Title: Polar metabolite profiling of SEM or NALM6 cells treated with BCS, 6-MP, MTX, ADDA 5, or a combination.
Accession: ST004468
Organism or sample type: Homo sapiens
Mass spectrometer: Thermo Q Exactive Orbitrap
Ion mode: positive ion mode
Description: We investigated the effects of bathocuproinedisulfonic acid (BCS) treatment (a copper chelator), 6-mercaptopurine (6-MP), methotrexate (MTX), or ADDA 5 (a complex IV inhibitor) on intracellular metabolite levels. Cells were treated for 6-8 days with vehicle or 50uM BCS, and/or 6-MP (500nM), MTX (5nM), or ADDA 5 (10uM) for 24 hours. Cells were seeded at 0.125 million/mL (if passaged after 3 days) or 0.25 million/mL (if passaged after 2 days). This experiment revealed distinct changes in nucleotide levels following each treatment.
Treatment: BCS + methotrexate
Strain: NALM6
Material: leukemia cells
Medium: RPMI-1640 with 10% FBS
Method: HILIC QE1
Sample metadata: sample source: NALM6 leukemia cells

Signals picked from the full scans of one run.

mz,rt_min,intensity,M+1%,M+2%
165.077,1.77,1.9e5,-,-
149.094,1.77,1.8e5,-,-
101.066,1.77,1.8e5,-,-
136.050,1.77,1.2e5,-,-
96.055,1.77,1.1e5,-,-
195.076,1.77,9.8e4,-,-
279.101,1.77,7.7e4,-,-
91.724,1.77,7.7e4,-,-
161.096,1.77,7.6e4,-,-
151.050,1.77,7.4e4,-,-
219.174,1.77,7.3e4,-,-
73.040,1.77,6.8e4,-,-
109.076,1.77,5.0e4,-,-
100.050,1.77,4.9e4,-,-
154.097,1.80,1.3e5,-,-
142.097,1.80,1.0e5,-,-
163.111,1.80,8.4e4,-,-
75.055,1.82,7.8e5,-,-
178.122,1.82,2.0e5,-,-
840.572,1.85,7.9e5,38,-
663.452,1.85,7.2e5,62,-
680.479,1.85,6.5e5,56,-
577.518,1.85,5.8e5,-,-
537.191,1.85,4.5e5,35,-
396.198,1.85,4.0e5,-,-
884.542,1.85,4.0e5,-,-
886.555,1.85,3.8e5,-,-
362.157,1.85,3.2e5,-,-
502.243,1.85,3.0e5,-,-
419.112,1.85,2.6e5,-,-
338.157,1.85,2.4e5,-,-
431.383,1.85,2.4e5,-,-
350.157,1.85,2.0e5,-,-
776.551,1.85,1.9e5,-,-
605.548,1.85,1.8e5,-,-
412.389,1.85,1.7e5,-,-
448.232,1.85,1.6e5,-,-
312.125,1.85,1.5e5,-,-
198.185,1.85,1.3e5,-,-
147.080,1.85,1.3e5,-,-
421.335,1.85,1.3e5,-,-
280.100,1.85,1.2e5,-,-
507.259,1.85,1.2e5,-,-
332.331,1.85,1.1e5,-,-
484.253,1.85,1.1e5,-,-
551.170,1.85,1.0e5,-,-
128.082,1.85,7.0e4,-,-
625.518,1.88,4.6e5,35,-
909.543,1.88,4.2e5,-,-
885.546,1.88,4.1e5,-,-
876.559,1.88,3.8e5,58,-
339.289,1.88,3.8e5,-,-
943.419,1.88,2.9e5,-,-
283.078,1.88,2.4e5,-,-
267.083,1.88,2.2e5,-,-
860.541,1.88,1.9e5,-,-
810.527,1.88,1.7e5,-,-
100.509,1.88,1.6e5,-,-
834.525,1.88,1.4e5,-,-
282.115,1.88,1.4e5,-,-
452.246,1.88,1.2e5,-,-
788.544,1.90,7.8e5,51,-
762.529,1.90,6.2e5,44,49
695.357,1.90,4.8e5,-,-
885.366,1.90,4.4e5,-,-
930.423,1.90,3.7e5,-,-
682.362,1.90,3.1e5,-,-
918.370,1.90,3.1e5,-,-
880.587,1.90,2.9e5,-,-
238.089,1.90,1.8e5,-,-
261.067,1.90,9.5e4,-,-
427.166,1.90,8.8e4,-,-
654.331,1.93,7.1e5,40,-
637.304,1.93,2.1e5,-,-
104.070,1.93,1.2e5,-,-
102.091,1.96,2.3e5,-,-
820.619,1.98,7.5e5,49,-
674.286,1.98,6.8e5,-,-
818.602,1.98,6.7e5,-,-
802.594,1.98,6.5e5,-,-
742.572,1.98,6.0e5,-,-
860.613,1.98,5.5e5,37,-
749.529,1.98,5.2e5,-,-
90.064,1.98,3.5e5,-,-
732.583,1.98,3.5e5,-,-
862.627,1.98,3.2e5,-,-
672.270,1.98,3.1e5,-,-
743.539,1.98,2.8e5,-,-
694.464,1.98,2.8e5,-,-
702.539,1.98,2.5e5,-,-
882.599,1.98,2.4e5,55,-
692.295,1.98,2.1e5,-,-
89.952,1.98,2.0e5,-,-
842.586,1.98,1.9e5,-,-
90.176,1.98,1.9e5,-,-
665.460,1.98,1.6e5,-,-
87.399,2.01,7.7e5,-,-
720.551,2.01,7.2e5,-,-
794.567,2.01,6.9e5,74,-
86.951,2.01,6.3e5,-,-
780.588,2.01,6.3e5,42,-
84.619,2.01,5.8e5,-,-
475.087,2.01,5.8e5,-,-
87.398,2.01,5.5e5,-,-
90.066,2.01,5.3e5,-,-
89.842,2.01,5.3e5,-,-
86.950,2.01,5.1e5,-,-
666.433,2.01,5.0e5,-,-
764.557,2.01,4.8e5,-,-
754.536,2.01,4.5e5,68,-
81.393,2.01,4.5e5,-,-
84.285,2.01,4.4e5,-,-
342.190,2.01,4.0e5,-,-
87.511,2.01,4.0e5,-,-
449.148,2.01,3.8e5,-,-
89.840,2.01,3.7e5,-,-
804.551,2.01,3.7e5,54,-
84.283,2.01,3.2e5,-,-
81.618,2.01,3.1e5,-,-
740.556,2.01,3.0e5,-,-
778.572,2.01,2.9e5,-,-
81.506,2.01,2.8e5,-,-
536.502,2.01,2.5e5,-,-
284.069,2.01,2.3e5,-,-
676.301,2.01,1.8e5,-,-
658.291,2.01,1.8e5,-,-
740.521,2.04,8.1e5,70,-
818.637,2.04,7.3e5,39,-
692.557,2.04,7.2e5,35,-
689.558,2.04,7.1e5,-,-
678.469,2.04,6.7e5,-,-
470.068,2.04,6.6e5,-,-
81.394,2.04,6.3e5,-,-
392.253,2.04,6.0e5,-,-
690.540,2.04,6.0e5,-,-
704.521,2.04,5.7e5,35,-
502.040,2.04,5.5e5,-,-
450.306,2.04,4.9e5,-,-
822.634,2.04,4.8e5,52,-
255.122,2.04,4.7e5,-,-
453.368,2.04,4.5e5,-,-
800.613,2.04,4.3e5,45,-
237.112,2.04,4.0e5,-,-
468.974,2.04,3.8e5,-,-
774.634,2.04,3.7e5,-,-
393.258,2.04,3.7e5,-,-
477.084,2.04,3.5e5,-,-
406.999,2.04,3.2e5,-,-
295.190,2.04,3.2e5,-,-
793.556,2.04,3.1e5,-,-
312.101,2.04,3.1e5,-,-
822.597,2.04,3.1e5,-,-
87.175,2.04,2.6e5,-,-
90.177,2.04,2.6e5,-,-
731.604,2.04,2.4e5,-,-
824.615,2.04,2.1e5,-,-
650.438,2.06,7.1e5,47,-
538.519,2.06,4.9e5,35,-
78.174,2.06,4.7e5,-,-
798.596,2.06,4.4e5,-,-
312.325,2.06,4.3e5,-,-
269.211,2.06,4.2e5,-,-
254.211,2.06,4.0e5,-,-
473.083,2.06,3.9e5,-,-
209.117,2.06,3.9e5,-,-
78.173,2.06,3.1e5,-,-
221.117,2.06,2.8e5,-,-
115.075,2.06,2.6e5,-,-
120.102,2.06,2.5e5,-,-
293.174,2.06,2.2e5,-,-
737.578,2.06,2.0e5,-,-
89.071,2.06,1.9e5,-,-
327.007,2.09,8.1e5,-,-
332.148,2.09,7.1e5,-,-
524.335,2.09,6.8e5,-,-
532.083,2.09,6.2e5,-,-
387.192,2.09,6.2e5,-,-
352.320,2.09,6.2e5,-,-
550.350,2.09,6.0e5,-,-
811.666,2.09,5.8e5,-,-
329.004,2.09,5.7e5,-,-
118.065,2.09,5.4e5,-,-
277.200,2.09,5.1e5,-,-
485.358,2.09,4.8e5,-,-
247.088,2.09,4.3e5,-,-
112.087,2.09,4.2e5,-,-
546.354,2.09,4.1e5,-,-
356.013,2.09,4.0e5,-,-
354.248,2.09,3.8e5,-,-
354.336,2.09,3.6e5,-,-
522.319,2.09,3.6e5,-,-
279.158,2.09,3.5e5,-,-
272.222,2.09,3.4e5,-,-
445.246,2.09,3.3e5,-,-
730.572,2.09,3.3e5,-,-
526.292,2.09,3.2e5,-,-
159.065,2.09,3.2e5,-,-
294.227,2.09,3.1e5,-,-
568.339,2.09,3.1e5,-,-
676.453,2.09,3.0e5,-,-
241.179,2.09,2.7e5,-,-
336.325,2.09,2.7e5,-,-
267.195,2.09,2.4e5,-,-
300.216,2.09,2.3e5,-,-
378.987,2.09,2.3e5,-,-
480.308,2.09,2.2e5,-,-
124.079,2.12,7.4e5,-,-
124.095,2.12,6.9e5,-,-
293.195,2.12,5.1e5,-,-
114.037,2.12,4.1e5,-,-
119.085,2.12,3.7e5,-,-
310.222,2.12,3.0e5,-,-
373.061,2.12,2.7e5,-,-
384.295,2.12,2.7e5,-,-
237.184,2.12,2.3e5,-,-
223.169,2.12,2.3e5,-,-
84.044,2.12,2.0e5,-,-
266.172,2.14,6.1e5,-,-
163.148,2.14,3.5e5,-,-
208.169,2.14,3.5e5,-,-
195.138,2.14,3.2e5,-,-
181.158,2.14,2.6e5,-,-
142.097,2.14,2.1e5,-,-
309.226,2.17,7.9e5,-,-
85.076,2.17,7.6e5,-,-
309.126,2.17,5.9e5,-,-
318.054,2.17,5.5e5,-,-
250.062,2.17,5.0e5,-,-
87.091,2.17,4.5e5,-,-
126.102,2.17,3.8e5,-,-
209.153,2.17,3.8e5,-,-
103.086,2.17,3.5e5,-,-
122.071,2.17,3.5e5,-,-
76.039,2.17,3.2e5,-,-
269.138,2.17,3.1e5,-,-
320.069,2.17,2.8e5,-,-
128.118,2.17,2.7e5,-,-
159.112,2.17,2.4e5,-,-
235.153,2.17,2.2e5,-,-
117.066,2.17,2.1e5,-,-
401.340,2.17,2.0e5,-,-
135.080,2.17,2.0e5,-,-
225.148,2.17,1.6e5,-,-
139.111,2.17,1.4e5,-,-
163.097,2.20,7.8e5,-,-
380.036,2.20,7.8e5,-,-
101.071,2.20,6.2e5,-,-
181.108,2.20,4.0e5,-,-
167.106,2.20,3.1e5,-,-
184.169,2.20,2.8e5,-,-
197.153,2.20,1.9e5,-,-
175.148,2.20,1.9e5,-,-
211.132,2.20,1.8e5,-,-
326.253,2.20,1.6e5,-,-
121.101,2.20,1.6e5,-,-
192.138,2.22,6.8e5,-,-
295.211,2.22,5.8e5,-,-
236.047,2.22,5.6e5,-,-
520.333,2.22,4.7e5,-,-
193.158,2.22,2.6e5,-,-
211.169,2.22,2.1e5,-,-
153.091,2.22,1.7e5,-,-
228.232,2.22,1.6e5,-,-
476.306,2.25,8.0e5,-,-
216.195,2.25,7.7e5,-,-
343.295,2.25,7.5e5,-,-
528.179,2.25,7.0e5,-,-
214.180,2.25,6.7e5,-,-
258.169,2.25,5.6e5,-,-
242.174,2.25,4.9e5,-,-
216.159,2.25,4.8e5,-,-
219.056,2.25,4.6e5,-,-
240.159,2.25,4.2e5,-,-
217.107,2.25,3.7e5,-,-
494.323,2.25,3.6e5,-,-
336.082,2.25,3.5e5,-,-
529.047,2.25,3.5e5,-,-
243.206,2.25,3.3e5,-,-
260.185,2.25,3.2e5,-,-
287.232,2.25,2.9e5,-,-
225.196,2.25,2.9e5,-,-
431.101,2.25,2.6e5,-,-
181.122,2.25,2.5e5,-,-
427.095,2.25,2.3e5,-,-
405.140,2.25,2.3e5,-,-
795.571,2.25,2.2e5,-,-
346.156,2.25,2.1e5,-,-
820.618,2.25,2.0e5,-,-
155.106,2.25,2.0e5,-,-
330.054,2.25,1.9e5,-,-
137.096,2.25,1.9e5,-,-
123.117,2.25,1.7e5,-,-
719.540,2.25,1.6e5,-,-
90.066,2.25,1.6e5,-,-
413.021,2.25,1.6e5,-,-
327.200,2.28,5.6e5,-,-
338.098,2.28,5.3e5,-,-
341.170,2.28,4.3e5,-,-
376.005,2.28,3.6e5,-,-
506.086,2.28,3.2e5,-,-
239.139,2.28,2.8e5,-,-
183.101,2.28,2.2e5,-,-
378.075,2.28,1.9e5,-,-
184.133,2.28,1.9e5,-,-
255.061,2.30,4.4e5,-,-
453.342,2.30,3.1e5,-,-
257.076,2.33,6.1e5,-,-
818.637,2.33,3.8e5,61,-
328.077,2.33,2.8e5,-,-
314.098,2.33,2.2e5,-,-
239.082,2.33,2.1e5,-,-
311.048,2.36,5.7e5,-,-
295.053,2.36,4.0e5,-,-
296.087,2.36,3.1e5,-,-
493.119,2.36,2.3e5,-,-
771.568,2.36,2.1e5,-,-
815.632,2.36,1.9e5,-,-
859.602,2.36,1.7e5,-,-
200.164,2.36,1.6e5,-,-
793.555,2.36,1.4e5,-,-
124.051,2.38,6.7e5,-,-
369.351,2.38,5.0e5,31,-
298.103,2.38,4.1e5,-,-
202.108,2.38,2.6e5,-,-
152.016,2.38,1.7e5,-,-
127.050,2.38,1.1e5,-,-
256.175,2.41,7.0e5,-,-
239.056,2.41,5.4e5,-,-
248.102,2.41,3.8e5,-,-
180.101,2.41,2.9e5,-,-
284.206,2.41,2.5e5,-,-
844.652,2.41,2.2e5,-,-
251.175,2.41,2.0e5,-,-
692.557,2.41,1.7e5,-,-
868.650,2.41,1.6e5,-,-
855.570,2.41,1.5e5,-,-
194.117,2.41,1.4e5,-,-
84.285,2.41,1.4e5,-,-
147.055,2.44,3.8e5,-,-
172.133,2.44,3.6e5,-,-
351.082,2.44,2.2e5,-,-
261.048,2.44,2.2e5,-,-
238.089,2.44,1.8e5,-,-
310.248,2.44,1.7e5,-,-
159.157,2.44,1.6e5,-,-
286.097,2.44,1.5e5,-,-
489.089,2.44,1.4e5,-,-
708.543,2.44,1.1e5,-,-
171.112,2.46,7.5e5,-,-
347.084,2.46,6.7e5,-,-
240.063,2.46,6.1e5,-,-
239.078,2.46,5.4e5,-,-
170.117,2.46,4.9e5,-,-
310.110,2.46,4.2e5,-,-
404.075,2.46,4.1e5,-,-
543.066,2.46,3.9e5,-,-
294.115,2.46,3.6e5,-,-
554.107,2.46,3.4e5,-,-
478.091,2.46,3.3e5,-,-
220.071,2.46,3.1e5,-,-
299.003,2.46,3.1e5,-,-
280.100,2.46,2.9e5,-,-
535.022,2.46,2.9e5,-,-
450.096,2.46,2.8e5,-,-
150.078,2.46,2.8e5,-,-
253.081,2.46,2.2e5,-,-
234.076,2.46,2.1e5,-,-
261.086,2.46,2.1e5,-,-
202.086,2.46,2.0e5,-,-
90.066,2.46,1.8e5,-,-
470.049,2.46,1.6e5,-,-
157.133,2.46,1.2e5,-,-
151.086,2.49,8.1e5,-,-
404.030,2.49,6.1e5,-,-
208.015,2.49,4.0e5,-,-
164.081,2.49,3.0e5,-,-
136.075,2.49,2.6e5,-,-
355.172,2.49,2.4e5,-,-
288.289,2.49,2.4e5,-,-
137.059,2.49,2.3e5,-,-
156.138,2.49,2.3e5,-,-
219.112,2.49,2.1e5,-,-
322.103,2.49,1.9e5,-,-
233.091,2.49,1.9e5,-,-
742.535,2.49,1.5e5,-,-
484.253,2.49,1.5e5,-,-
517.048,2.49,1.2e5,-,-
124.063,2.52,6.6e5,-,-
174.148,2.52,4.3e5,-,-
309.107,2.52,2.3e5,-,-
177.112,2.52,1.7e5,-,-
179.070,2.52,1.7e5,-,-
270.102,2.54,6.0e5,-,-
295.092,2.54,4.5e5,-,-
249.086,2.54,3.5e5,-,-
158.096,2.54,2.9e5,-,-
311.087,2.54,1.6e5,-,-
194.081,2.54,1.5e5,-,-
774.634,2.54,1.3e5,-,-
435.219,2.57,4.5e5,-,-
